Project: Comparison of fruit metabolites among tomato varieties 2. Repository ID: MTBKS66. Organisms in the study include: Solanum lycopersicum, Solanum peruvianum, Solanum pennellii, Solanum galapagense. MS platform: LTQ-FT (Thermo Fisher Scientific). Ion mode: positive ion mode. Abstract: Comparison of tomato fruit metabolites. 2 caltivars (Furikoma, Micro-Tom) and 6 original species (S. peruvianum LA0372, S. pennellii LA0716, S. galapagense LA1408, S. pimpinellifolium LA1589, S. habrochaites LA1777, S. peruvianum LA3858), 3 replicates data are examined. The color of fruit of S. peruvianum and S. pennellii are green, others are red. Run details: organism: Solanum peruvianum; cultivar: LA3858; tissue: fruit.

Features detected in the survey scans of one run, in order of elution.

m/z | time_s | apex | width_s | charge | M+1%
249.206 | 1557 | 3.3e4 | 25 | - | -
541.280 | 1557 | 2.3e4 | 47 | - | -
344.149 | 1557 | 1.3e4 | 8 | - | -
195.088 | 1557 | 1.1e4 | 91 | - | -
237.187 | 1559 | 4.8e3 | 12 | - | -
540.938 | 1561 | 8.5e3 | 28 | - | -
545.943 | 1563 | 1.1e4 | 38 | - | -
143.118 | 1563 | 9.3e3 | 28 | - | -
377.041 | 1565 | 6.7e4 | 157 | 1 | 11
378.027 | 1566 | 1.6e4 | 17 | - | -
376.045 | 1566 | 9.3e3 | 40 | - | -
199.029 | 1566 | 7.4e3 | 32 | - | -
380.042 | 1568 | 5.4e3 | 30 | - | -
142.098 | 1570 | 5.9e4 | 9 | - | -
1118.684 | 1570 | 5.6e3 | 24 | - | -
627.269 | 1572 | 5.6e4 | 7 | 1 | 35
922.410 | 1572 | 3.2e4 | 11 | 1 | 60
689.169 | 1572 | 1.3e4 | 7 | - | -
249.206 | 1577 | 3.0e4 | 21 | - | -
551.351 | 1579 | 1.1e4 | 12 | - | -
142.097 | 1581 | 5.7e4 | 47 | - | -
236.184 | 1581 | 5.2e4 | 47 | - | -
610.210 | 1581 | 7.3e3 | 78 | - | -
469.345 | 1583 | 5.6e3 | 15 | - | -
812.418 | 1587 | 1.1e4 | 27 | - | -
271.188 | 1589 | 7.1e3 | 27 | - | -
811.375 | 1591 | 6.4e3 | 38 | - | -
142.097 | 1593 | 5.5e4 | 18 | - | -
541.281 | 1595 | 2.2e4 | 58 | - | -
236.184 | 1597 | 5.0e4 | 20 | - | -
249.206 | 1601 | 2.8e4 | 15 | - | -
609.290 | 1601 | 2.3e4 | 6 | - | -
266.232 | 1603 | 3.7e4 | 76 | - | -
198.185 | 1603 | 1.7e4 | 47 | - | -
539.619 | 1605 | 1.1e4 | 19 | - | -
1120.725 | 1605 | 7.6e3 | 25 | - | -
142.097 | 1607 | 5.7e4 | 19 | - | -
610.294 | 1607 | 1.1e4 | 29 | - | -
541.280 | 1611 | 2.6e4 | 46 | - | -
198.185 | 1611 | 1.2e4 | 8 | - | -
539.629 | 1611 | 9.0e3 | 17 | - | -
359.751 | 1613 | 1.0e4 | 23 | - | -
379.043 | 1613 | 4.4e3 | 35 | - | -
239.212 | 1617 | 1.2e4 | 33 | - | -
309.997 | 1620 | 1.4e4 | 158 | - | -
551.852 | 1620 | 7.4e3 | 49 | - | -
249.206 | 1622 | 3.2e4 | 21 | - | -
611.277 | 1622 | 7.0e3 | 17 | - | -
142.097 | 1624 | 5.4e4 | 12 | - | -
266.232 | 1624 | 3.7e4 | 23 | - | -
308.000 | 1626 | 1.4e4 | 27 | - | -
224.186 | 1628 | 1.7e4 | 19 | - | -
199.029 | 1628 | 8.8e3 | 38 | - | -
142.097 | 1630 | 5.2e4 | 21 | - | -
235.183 | 1630 | 2.4e4 | 10 | - | -
1101.661 | 1630 | 7.9e3 | 43 | - | -
378.045 | 1630 | 6.8e3 | 27 | - | -
381.035 | 1632 | 2.5e4 | 231 | - | -
641.248 | 1632 | 2.3e4 | 8 | - | -
198.185 | 1636 | 1.6e4 | 54 | - | -
609.289 | 1638 | 2.5e4 | 19 | - | -
382.029 | 1638 | 1.6e4 | 215 | - | -
470.356 | 1638 | 9.6e3 | 34 | - | -
195.087 | 1640 | 9.5e3 | 26 | - | -
812.417 | 1645 | 1.0e4 | 38 | - | -
810.933 | 1645 | 8.0e3 | 28 | - | -
271.188 | 1647 | 8.3e3 | 15 | - | -
541.614 | 1649 | 9.2e3 | 35 | - | -
235.183 | 1649 | 6.3e3 | 17 | - | -
266.232 | 1651 | 3.3e4 | 15 | - | -
607.264 | 1654 | 1.0e4 | 37 | - | -
541.265 | 1654 | 6.0e3 | 17 | - | -
294.264 | 1656 | 1.1e4 | 86 | - | -
207.159 | 1656 | 1.0e4 | 58 | - | -
236.114 | 1656 | 7.9e3 | 45 | - | -
249.206 | 1658 | 3.4e4 | 37 | - | -
545.943 | 1658 | 8.7e3 | 30 | - | -
379.043 | 1660 | 6.4e3 | 31 | - | -
266.232 | 1662 | 3.2e4 | 7 | - | -
252.217 | 1662 | 5.2e3 | 11 | - | -
609.239 | 1664 | 4.2e3 | 35 | - | -
195.088 | 1667 | 9.5e3 | 68 | - | -
381.035 | 1669 | 2.0e4 | 20 | - | -
379.032 | 1669 | 6.0e3 | 37 | - | -
142.097 | 1671 | 5.2e4 | 22 | - | -
249.206 | 1671 | 2.5e4 | 11 | - | -
818.410 | 1673 | 1.7e4 | 196 | - | -
609.290 | 1675 | 2.4e4 | 33 | - | -
810.713 | 1675 | 4.5e3 | 20 | - | -
266.232 | 1680 | 3.4e4 | 33 | - | -
198.185 | 1680 | 1.3e4 | 35 | - | -
236.184 | 1682 | 5.1e4 | 11 | - | -
380.042 | 1682 | 7.8e3 | 115 | - | -
143.118 | 1686 | 1.0e4 | 31 | - | -
324.207 | 1686 | 8.2e3 | 39 | - | -
271.188 | 1686 | 7.1e3 | 18 | - | -
308.000 | 1689 | 1.4e4 | 79 | - | -
239.212 | 1693 | 1.3e4 | 9 | - | -
1120.725 | 1693 | 7.2e3 | 31 | - | -
1101.662 | 1693 | 5.6e3 | 29 | - | -
